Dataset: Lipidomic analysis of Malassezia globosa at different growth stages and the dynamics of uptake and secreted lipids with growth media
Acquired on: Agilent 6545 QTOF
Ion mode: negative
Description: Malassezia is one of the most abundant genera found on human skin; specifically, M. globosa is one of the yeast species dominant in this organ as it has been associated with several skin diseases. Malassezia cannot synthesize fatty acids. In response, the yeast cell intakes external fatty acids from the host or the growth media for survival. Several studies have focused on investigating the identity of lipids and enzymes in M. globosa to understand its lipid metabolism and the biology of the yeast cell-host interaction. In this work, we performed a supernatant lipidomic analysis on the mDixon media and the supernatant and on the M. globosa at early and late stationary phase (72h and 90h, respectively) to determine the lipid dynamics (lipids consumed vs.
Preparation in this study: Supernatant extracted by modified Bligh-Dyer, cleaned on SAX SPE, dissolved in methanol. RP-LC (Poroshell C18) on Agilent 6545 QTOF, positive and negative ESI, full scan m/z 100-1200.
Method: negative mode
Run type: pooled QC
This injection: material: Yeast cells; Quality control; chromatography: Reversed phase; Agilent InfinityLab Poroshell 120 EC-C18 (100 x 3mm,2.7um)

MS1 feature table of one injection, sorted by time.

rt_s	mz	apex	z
1552	203.000	1.1e3	-
1552	217.997	1.0e3	-
1553	133.011	1.9e3	-
1554	174.007	1.1e3	-
1556	149.009	1.5e3	-
1557	248.961	2.7e3	-
1560	217.055	1.1e3	-
1562	454.292	1.2e3	-
1562	218.994	1.1e3	-
1563	224.029	1.3e3	-
1564	166.042	1.2e3	-
1564	272.985	1.2e3	-
1565	415.312	1.5e3	-
1566	186.007	1.2e3	-
1567	762.603	1.3e3	-
1567	452.923	1.3e3	-
1568	472.316	1.6e3	-
1568	144.052	1.9e3	-
1568	102.957	1.3e3	-
1568	113.003	1.3e3	-
1568	264.056	1.1e3	-
1569	415.317	1.5e3	-
1570	415.309	1.3e3	-
1570	143.901	1.1e3	-
1570	134.894	1.1e3	-
1571	113.001	1.1e3	-
1571	119.052	1.2e3	-
1572	132.013	1.6e3	-
1573	128.999	1.6e3	-
1574	129.002	1.2e3	-
1575	113.004	1.0e3	-
1578	129.002	1.1e3	-
1578	104.001	1.5e3	-
1578	170.833	1.1e3	-
1580	114.005	1.4e3	-
1582	233.009	1.2e3	-
1582	316.948	2.0e3	-
1583	175.004	1.4e3	-
1584	102.005	1.2e3	-
1585	276.059	1.0e3	-
1587	454.290	1.3e3	-
1588	128.999	1.6e3	-
1591	144.052	1.7e3	-
1591	415.314	1.5e3	-
1592	588.898	1.1e3	-
1593	314.080	1.6e3	-
1595	166.042	1.2e3	-
1596	242.176	1.2e3	-
1596	429.268	1.5e3	-
1597	415.321	1.2e3	-
1598	240.061	1.6e3	-
1598	725.643	1.2e3	-
1598	384.936	1.8e3	-
1598	132.013	1.3e3	-
1600	457.300	1.7e3	-
1602	520.909	1.1e3	-
1604	415.317	1.7e3	-
1604	134.865	2.5e3	-
1604	128.999	1.5e3	-
1605	169.834	1.1e3	-
1606	293.179	3.3e3	-
1606	180.973	1.4e3	-
1607	1175.777	1.3e3	-
1608	399.312	1.1e3	-
1608	418.323	1.2e3	-
1608	443.351	2.1e3	-
1608	461.329	1.5e3	-
1608	113.003	1.4e3	-
1609	284.269	1.1e3	-
1609	458.317	2.4e3	-
1609	413.309	1.5e3	-
1609	415.317	2.5e3	-
1609	162.008	1.2e3	-
1610	416.323	1.3e3	-
1610	444.321	1.2e3	-
1610	657.396	1.1e3	-
1610	501.361	2.0e3	1
1611	500.364	1.1e3	-
1611	337.206	1.9e3	-
1612	415.311	2.7e3	-
1612	446.320	1.4e3	-
1614	573.308	1.0e3	-
1614	175.873	1.0e3	-
1615	339.201	2.5e3	1
1615	134.894	1.8e3	-
1615	474.315	1.8e3	-
1615	756.627	1.7e3	-
1616	447.314	2.3e3	-
1616	381.232	1.1e3	-
1617	755.625	2.8e3	-
1617	113.004	1.3e3	-
1617	143.901	2.7e3	-
1617	769.622	1.4e3	-
1617	186.957	1.2e3	-
1618	559.322	1.2e3	-
1618	472.316	1.9e3	-
1618	160.892	1.1e3	-
1618	311.169	2.8e3	-
1618	501.308	1.2e3	1
1618	265.149	1.1e3	-
1618	460.335	1.0e3	-
1619	163.003	1.4e3	-
1619	824.633	1.3e3	-
1619	430.307	1.2e3	-
1619	825.630	1.8e3	1
1619	418.326	1.4e3	-
1619	158.976	1.3e3	-
1620	429.304	2.4e3	-
1620	335.013	1.3e3	-
1620	770.624	1.0e3	-
1621	218.928	1.6e3	-
1621	463.316	1.0e3	-
1621	558.331	1.3e3	-
1621	203.017	1.1e3	-
1621	757.628	1.0e3	-
1622	500.311	1.1e3	-
1623	416.325	1.5e3	-
1623	463.312	1.2e3	-
1623	556.372	1.1e3	-
1623	557.370	1.6e3	1
1623	102.005	1.2e3	-
1624	531.318	3.1e3	-
1624	490.322	1.6e3	-
1624	142.925	1.5e3	-
1624	190.019	1.2e3	-
1624	133.923	1.1e3	-
1624	529.323	1.0e3	-
1624	415.321	1.6e3	-
1624	533.314	1.1e3	-
1624	490.317	1.6e3	-
1624	428.307	1.4e3	-
1625	559.329	1.7e3	-
1626	530.321	2.3e3	-
1626	532.321	1.7e3	-
1626	503.321	1.4e3	-
1626	118.996	1.0e3	-
1627	505.318	1.7e3	-
1627	513.329	1.5e3	-
1627	517.321	2.1e3	-
1627	460.335	1.3e3	-
1627	116.928	2.9e3	-
1627	105.017	1.5e3	-
1627	116.921	1.5e3	-
1627	191.016	1.3e3	-
1628	501.324	1.1e3	-
1628	103.002	2.3e3	-
1628	491.321	1.1e3	1
1629	129.021	1.8e3	-
1629	129.005	1.0e3	-
1629	504.322	1.3e3	-
1630	146.012	1.0e3	-
1630	475.308	1.5e3	-
1630	247.061	1.1e3	-
1630	192.015	1.0e3	-
1630	284.270	1.0e3	-
1631	186.007	1.7e3	-
1631	502.323	1.3e3	-
1631	463.321	1.6e3	-
1633	107.013	1.4e3	-
1633	114.936	2.1e3	-
1634	177.001	1.2e3	-
1635	156.015	1.5e3	-
1635	247.024	1.3e3	-
1636	113.003	2.0e3	-
1637	148.008	2.8e3	-
1637	157.015	2.6e3	-
1637	109.008	1.0e3	-
1638	223.024	1.1e3	-
1638	104.001	3.0e3	-
1638	129.001	1.1e3	-
1638	175.003	3.3e3	-
1639	174.007	2.1e3	-
1639	206.014	1.6e3	-
1639	232.013	1.6e3	-
1639	112.007	1.2e3	-
1639	147.009	2.0e3	-
1639	248.024	1.7e3	-
1640	201.022	1.3e3	-
1640	187.003	2.0e3	-
1640	175.022	1.6e3	-
1641	149.004	3.3e3	-
1641	222.023	1.1e3	-
1642	223.022	1.4e3	-
1643	249.021	1.7e3	-
1643	233.009	1.6e3	-
1643	204.017	3.2e3	-
1643	207.010	2.2e3	-
1643	174.024	1.1e3	-
1644	150.004	1.1e3	-
1644	160.008	2.2e3	-
1644	248.971	1.2e3	-
1644	161.004	3.2e3	-
1645	116.930	1.0e3	-
1646	202.019	2.9e3	-
1646	203.017	3.1e3	-
1647	193.012	2.0e3	-
1647	107.013	1.6e3	-
1649	192.015	1.7e3	-
1649	223.024	1.5e3	-
1649	151.000	1.4e3	-
